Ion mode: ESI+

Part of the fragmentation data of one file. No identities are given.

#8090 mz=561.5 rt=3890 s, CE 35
strong (>30%): 545.5 546.6 549.6 551.3
medium (5-30%): 333.9 477.9 495.5 499.6 501.8 502.5 516.6 517.4 518.4 519.6 540.5 541.2 541.8 543.4
weak (<5%): 359.6 413.2 440.4 447.0 475.6 486.4 487.6 493.7 496.3 497.8 498.5 504.5 516.0 520.5 544.2 547.3 548.6 552.6

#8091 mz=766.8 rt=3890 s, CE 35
strong (>30%): 524.6 581.6 638.1 681.6
medium (5-30%): 240.1 315.1 325.2 353.2 354.3 371.3 422.3 440.4 450.3 457.2 467.2 468.4 475.5 485.3 672.7 693.6 694.5 748.8 749.6 757.7
weak (<5%): 258.3 308.3 309.2 337.2 355.4 405.3 421.6 423.3 439.6 486.4 750.9 752.9

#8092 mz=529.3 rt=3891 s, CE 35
strong (>30%): 509.6 513.7 514.6 517.5 519.2 520.2
medium (5-30%): 382.7 383.5 388.3 402.5 411.3 438.1 439.9 441.2 447.2 448.0 455.5 459.3 464.1 464.8 466.8 471.0 472.3 484.5 485.4 487.3 488.2 508.7 510.5 511.5 512.7 515.5 516.2 516.8 520.9 529.2

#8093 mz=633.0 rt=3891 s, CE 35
strong (>30%): 396.5 475.2 555.4 571.3 573.6 589.2 590.2 614.4 615.5 616.6 617.7 620.2 621.0 621.9 623.4 625.2
medium (5-30%): 250.2 338.3 390.9 462.4 474.4 503.2 508.6 513.8 514.5 523.3 540.7 567.3 569.0 574.6 588.1 590.9 591.8 612.7 618.9 627.1

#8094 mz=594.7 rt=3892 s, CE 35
strong (>30%): 576.3 579.1 582.5 583.9 585.1
medium (5-30%): 324.2 469.7 473.0 480.0 489.0 511.9 513.2 521.3 522.6 523.5 527.2 528.5 531.2 533.8 534.9 536.3 537.2 538.5 549.5 551.2 552.0 553.4 570.5 575.2 577.2 578.3 580.0 581.5 586.2 588.4 595.0

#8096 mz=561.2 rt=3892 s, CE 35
strong (>30%): 545.4 546.6 549.4 551.1
medium (5-30%): 333.7 475.4 477.8 495.4 496.1 497.6 498.5 499.6 501.7 502.6 516.6 517.4 518.1 519.6 539.8 540.9 541.8 544.2
weak (<5%): 170.0 334.3 408.3 413.0 440.4 469.3 478.6 484.7 486.6 493.4 494.3 520.4 543.3 548.6

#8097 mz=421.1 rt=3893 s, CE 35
strong (>30%): 332.0 377.2 402.5 403.4 404.5 406.7 411.3 412.0
medium (5-30%): 227.0 228.0 307.2 308.2 316.8 317.9 331.0 332.9 335.0 346.2 347.3 348.5 349.5 351.9 357.0 359.0 363.3 364.4 376.1 378.5 392.1 393.1 393.8 395.8 397.8 413.0 419.6 421.1

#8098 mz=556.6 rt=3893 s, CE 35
strong (>30%): 544.4
medium (5-30%): 513.5 538.6 540.5 545.3 546.1
weak (<5%): 356.5 405.1 414.3 415.0 470.1 485.6 495.2 496.2 500.3 512.6 537.7 539.8 543.0 546.9 547.9 550.4

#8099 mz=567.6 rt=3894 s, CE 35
strong (>30%): 549.3 550.7 551.6 552.7 555.6 557.3 558.2 559.1
medium (5-30%): 397.2 409.2 414.0 414.9 461.6 486.9 488.2 492.4 494.6 495.5 496.9 497.7 501.8 503.7 504.6 505.6 508.3 509.5 510.7 519.9 523.0 523.6 524.4 540.8 547.2 554.8 556.7 567.8

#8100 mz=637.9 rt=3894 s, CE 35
strong (>30%): 619.5 621.7 625.0 626.1
medium (5-30%): 463.0 470.2 508.5 510.6 511.5 524.0 525.8 529.0 530.0 547.9 553.0 554.9 565.0 566.2 567.3 573.3 574.1 575.9 576.5 578.0 580.3 593.5 594.4 596.0 597.2 617.5 620.5 622.8 627.1 628.3 629.0 631.3

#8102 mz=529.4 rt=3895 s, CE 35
strong (>30%): 447.0 484.8 487.0 488.0 511.3 513.9 516.5 517.5 519.8 520.4 521.1 529.2
medium (5-30%): 314.4 373.0 384.3 438.6 439.3 452.6 455.2 456.0 458.0 463.0 465.0 466.4 469.0 471.2 485.7 489.1 501.8 509.0 510.4 512.1 513.1 519.2 522.3 523.3

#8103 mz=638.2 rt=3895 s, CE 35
strong (>30%): 559.2 572.6 579.7 619.4 620.4 621.6 622.4 623.1 625.2 626.1 626.9 628.1 629.0
medium (5-30%): 400.7 432.4 434.8 477.0 507.9 511.2 524.2 525.3 529.1 529.9 549.1 566.7 573.8 577.5 578.5 581.9 593.7 595.3 596.1 611.7 618.4 630.0 633.5

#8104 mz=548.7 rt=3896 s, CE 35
strong (>30%): 433.5 484.2 505.3 506.5 530.6 531.3 532.5 538.4 539.2 540.0
medium (5-30%): 336.0 378.6 406.2 421.8 428.3 429.4 434.5 437.9 457.7 462.8 463.9 477.1 479.4 480.3 485.6 488.1 489.3 491.5 503.0 504.1 507.2 508.2 528.9 533.8 536.4 537.1

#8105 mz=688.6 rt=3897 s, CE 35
strong (>30%): 668.8 672.8 675.1 676.0 677.0 677.6 679.1 679.9
medium (5-30%): 460.3 516.7 571.2 573.5 579.3 597.9 598.7 603.3 610.6 612.9 615.2 617.2 618.0 622.0 623.9 625.0 626.0 627.9 630.2 644.2 645.3 646.1 669.6 670.4 671.5 673.9 686.3 688.2

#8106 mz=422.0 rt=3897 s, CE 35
strong (>30%): 331.8 403.4 404.4
medium (5-30%): 227.9 307.7 317.8 332.9 337.2 341.4 349.1 349.8 358.2 363.0 364.2 365.0 377.1 378.9 380.1 405.4 406.6 410.0 411.0 412.6 413.3
weak (<5%): 310.5 335.3 343.3 356.7 357.3 366.1 378.0 381.1 382.5 393.5 415.3 421.7

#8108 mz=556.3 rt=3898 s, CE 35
strong (>30%): 544.2 544.9
medium (5-30%): 405.4 414.4 496.0 497.8 513.6 536.1 537.9 539.0 540.4 541.1 546.0 546.9 548.4 549.9
weak (<5%): 397.2 430.9 438.7 439.6 440.5 464.1 469.5 476.9 478.4 481.6 483.4 484.1 486.3 490.9 495.0 499.5 511.2 511.9 526.4 529.7

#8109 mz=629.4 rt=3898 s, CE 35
strong (>30%): 557.2 563.4 611.4 612.1 613.6 616.7 617.6 619.8 620.5
medium (5-30%): 288.2 489.2 501.9 513.2 515.1 516.5 517.9 540.2 544.5 546.0 556.0 559.8 560.6 564.3 565.9 567.1 569.7 572.0 584.5 585.2 587.7 591.4 609.2 610.6 615.6 618.5 629.4

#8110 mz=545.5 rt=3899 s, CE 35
strong (>30%): 288.4 485.5 488.3 502.5 529.9 534.0 537.0
medium (5-30%): 331.3 355.4 368.0 388.6 396.0 413.7 421.8 422.6 427.0 432.5 440.2 455.9 477.2 486.5 493.4 494.7 500.8 501.7 504.2 510.1 517.7 519.8 527.2 528.2 530.6 532.0 535.4 537.8 545.3

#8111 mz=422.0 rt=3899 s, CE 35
strong (>30%): 331.8 403.4 404.4 412.6
medium (5-30%): 129.9 236.2 250.9 260.4 307.4 315.1 317.7 333.0 334.2 336.2 341.1 348.0 349.2 349.8 357.9 362.8 364.1 377.1 378.0 379.2 393.8 394.9 405.4 406.4 409.9 413.7 422.0
weak (<5%): 254.8 350.9 355.3 380.9 385.9

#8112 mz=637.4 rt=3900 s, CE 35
strong (>30%): 619.2 624.5
medium (5-30%): 480.3 509.3 521.5 528.6 530.4 531.6 549.5 556.7 562.3 563.8 565.0 567.5 569.3 570.1 574.4 575.5 576.4 577.4 579.5 580.6 592.8 594.0 596.4 617.2 618.0 620.6 621.6 622.7 623.5 625.6 627.0 627.9 628.7 633.0

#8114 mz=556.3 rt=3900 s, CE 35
strong (>30%): 544.5
medium (5-30%): 414.2 511.6 513.5 538.5 540.5 542.6 545.3 546.2 546.9
weak (<5%): 405.1 405.8 415.1 422.5 430.8 439.6 440.6 450.5 494.5 495.5 499.7 500.8 501.5 512.6 536.2 539.2 539.8 541.3 547.9 549.0

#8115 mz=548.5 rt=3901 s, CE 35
strong (>30%): 503.5 530.2 531.4 533.1 536.4 537.9 538.8 539.4 540.3
medium (5-30%): 391.2 405.7 418.3 423.1 433.2 434.1 435.4 442.0 461.0 469.7 474.1 475.8 477.0 480.2 483.1 484.0 487.9 490.7 491.9 504.4 505.0 506.3 507.4 511.4 528.3 532.2 534.2

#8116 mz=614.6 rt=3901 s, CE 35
strong (>30%): 542.5 550.6 569.9 571.8 595.0 596.2 597.3 598.2 599.0 601.6 602.3 604.3 605.1
medium (5-30%): 444.1 445.4 455.3 466.7 484.8 486.0 508.3 509.3 523.9 529.0 534.9 539.1 541.1 544.2 546.1 554.2 554.9 557.3 570.6 599.8 603.2 606.0 614.3

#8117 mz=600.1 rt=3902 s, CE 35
strong (>30%): 557.0 581.5 582.3 583.5 584.4 588.0 589.7 590.8
medium (5-30%): 383.1 404.0 442.4 486.5 494.9 509.8 510.4 513.7 517.3 518.5 522.0 525.2 526.1 527.1 527.9 532.7 534.5 537.7 539.7 540.8 541.6 555.3 558.9 580.0 586.1 589.0 591.9 594.1

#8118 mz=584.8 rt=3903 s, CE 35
strong (>30%): 541.5 566.2 567.0 568.1 575.1 576.0
medium (5-30%): 427.4 454.0 455.2 460.2 495.0 499.5 510.7 512.2 514.2 516.5 517.8 519.2 520.1 521.0 524.3 527.3 540.2 542.3 549.6 557.8 564.1 564.8 569.0 569.9 571.2 572.4 573.0 574.2 578.7 584.8

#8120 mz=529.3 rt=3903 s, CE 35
strong (>30%): 469.5 484.4 485.4 486.5 510.3 511.5 512.7 514.9 515.8 517.9 519.6 520.4 521.2
medium (5-30%): 213.3 314.2 333.3 373.4 416.3 416.9 418.5 424.4 438.2 439.6 443.2 448.1 454.0 455.4 458.1 464.0 464.9 502.2 503.4 509.3 513.4 517.0 522.5

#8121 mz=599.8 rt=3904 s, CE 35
strong (>30%): 581.7 582.4 583.7 584.5 587.3 587.9 589.3 590.1 590.8
medium (5-30%): 426.7 440.6 467.4 477.1 508.5 510.0 514.3 516.1 517.4 524.1 530.4 532.8 533.7 534.7 536.1 537.2 539.1 540.8 543.4 555.4 556.1 557.5 576.6 579.6 585.9 593.5 599.9

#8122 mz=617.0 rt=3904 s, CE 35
strong (>30%): 599.2 600.4 601.4 604.7 605.5 606.7 607.5 608.3
medium (5-30%): 381.2 432.6 459.1 474.5 476.3 494.3 503.7 526.5 531.8 535.2 538.5 540.6 545.8 547.4 552.0 554.4 558.2 559.1 561.2 566.0 570.7 572.7 573.8 574.7 576.4 597.8 602.5 603.5

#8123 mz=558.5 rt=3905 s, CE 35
strong (>30%): 446.0 501.2 540.3 541.4 542.5 546.5 548.1 549.0 549.7
medium (5-30%): 295.0 431.1 432.8 444.1 448.2 452.3 475.1 485.5 486.8 489.0 490.2 492.1 494.9 497.6 498.8 500.5 502.1 505.1 506.2 513.6 514.3 532.0 543.5 545.4 550.5 553.3 558.3

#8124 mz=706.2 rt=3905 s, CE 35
strong (>30%): 662.4 687.5 688.5 689.9 690.8 693.9 697.1
medium (5-30%): 490.7 491.7 503.3 531.6 556.7 559.4 564.3 589.4 591.5 596.3 600.3 613.5 615.2 619.4 631.9 635.7 638.0 640.7 641.5 644.1 646.0 646.9 648.8 650.1 663.3 692.3 695.0 698.2 699.3

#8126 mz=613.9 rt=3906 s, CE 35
strong (>30%): 570.8 595.3 596.5 597.4 598.0 601.6 604.1
medium (5-30%): 417.3 448.5 467.2 481.5 499.0 507.0 508.6 523.2 524.1 525.4 530.5 532.5 539.6 541.3 541.9 542.8 545.8 548.4 549.5 550.4 553.6 569.5 572.0 573.1 599.0 602.7 604.9 605.8 607.4

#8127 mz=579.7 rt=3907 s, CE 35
strong (>30%): 563.3 567.4 569.0 569.8
medium (5-30%): 504.3 511.0 517.9 519.6 520.7 521.5 522.6 535.2 536.1 536.8 560.8 561.5 562.4 564.4 568.3 570.5 571.5
weak (<5%): 449.3 464.4 465.4 466.3 488.6 503.0 505.2 506.2 507.5 510.1 516.3 534.3 537.6 559.0 579.4

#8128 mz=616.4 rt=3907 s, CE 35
strong (>30%): 573.7 598.5 599.6 600.6 604.2 605.2 606.6 607.6
medium (5-30%): 422.0 458.3 459.3 475.5 484.7 489.1 503.6 504.8 528.8 543.0 544.0 545.5 546.2 546.8 553.0 555.8 558.4 560.0 571.2 572.5 589.4 596.2 597.8 601.5 602.3 608.7 609.5 616.4

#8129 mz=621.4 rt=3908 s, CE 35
strong (>30%): 603.1 604.1 605.7 609.1 609.8 611.6 612.5
medium (5-30%): 493.9 500.7 503.6 537.5 541.6 546.3 547.2 548.5 550.8 552.3 553.9 555.4 557.0 558.7 560.0 561.0 563.0 565.0 577.2 578.2 578.9 579.6 581.6 601.8 605.0 606.9 610.6 613.3 621.6

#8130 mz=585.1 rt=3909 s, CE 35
strong (>30%): 567.2 572.9 574.6 575.6
medium (5-30%): 266.2 355.6 397.5 424.5 468.4 470.6 473.6 494.7 503.2 510.9 514.3 518.2 521.2 525.2 526.2 527.2 529.3 540.5 541.3 542.0 543.0 546.3 565.0 566.2 568.3 569.4 570.1 570.8 571.6 573.5 579.7 581.5

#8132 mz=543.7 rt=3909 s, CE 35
strong (>30%): 395.4 406.4 411.9 420.3 475.6 484.5 499.6 532.0
medium (5-30%): 227.1 260.2 323.0 331.4 355.4 356.1 386.4 387.0 388.4 397.7 420.9 429.1 467.0 470.6 476.4 500.5
weak (<5%): 199.1 299.3 341.2 468.3 469.3 483.2 498.6

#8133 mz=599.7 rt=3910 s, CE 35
strong (>30%): 557.1 580.8 581.4 582.5 583.6 584.6 587.3 588.0 589.1 590.1 590.8
medium (5-30%): 467.6 476.7 486.5 494.4 506.0 506.9 508.6 518.0 521.3 524.7 530.2 531.4 533.8 534.6 535.3 539.2 540.5 541.7 555.0 555.9 558.9 560.5 580.0 586.4 593.0

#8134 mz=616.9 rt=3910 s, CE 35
strong (>30%): 572.4 573.2 598.5 599.5 600.4 601.5 602.6 603.9 605.0 606.0 607.7
medium (5-30%): 323.3 453.4 459.3 493.8 503.6 528.2 538.6 539.9 543.0 546.0 547.6 552.1 552.7 554.8 558.9 560.2 562.5 563.2 570.8 573.9 575.3 591.6 596.4 597.2 616.7

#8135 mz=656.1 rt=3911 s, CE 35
strong (>30%): 589.7 590.6 611.9 638.4 639.1 647.3
medium (5-30%): 482.7 496.7 509.9 528.0 532.0 532.7 540.7 567.9 575.8 576.7 581.2 591.5 592.4 593.8 595.2 612.8 637.5 641.2 642.5 643.6 644.9 646.1 648.1
weak (<5%): 513.4 538.2 544.9 549.2 583.0 596.1 598.4

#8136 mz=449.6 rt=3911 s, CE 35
strong (>30%): 404.6 405.3 422.8 431.4 432.2 435.0 437.7 439.9 441.0 442.6
medium (5-30%): 319.0 322.1 363.3 364.1 374.1 376.8 378.2 380.2 382.0 390.3 392.4 393.1 394.0 406.1 407.0 408.9 411.6 413.3 421.3 423.7 430.7 433.4 438.9 441.8 443.2 449.8
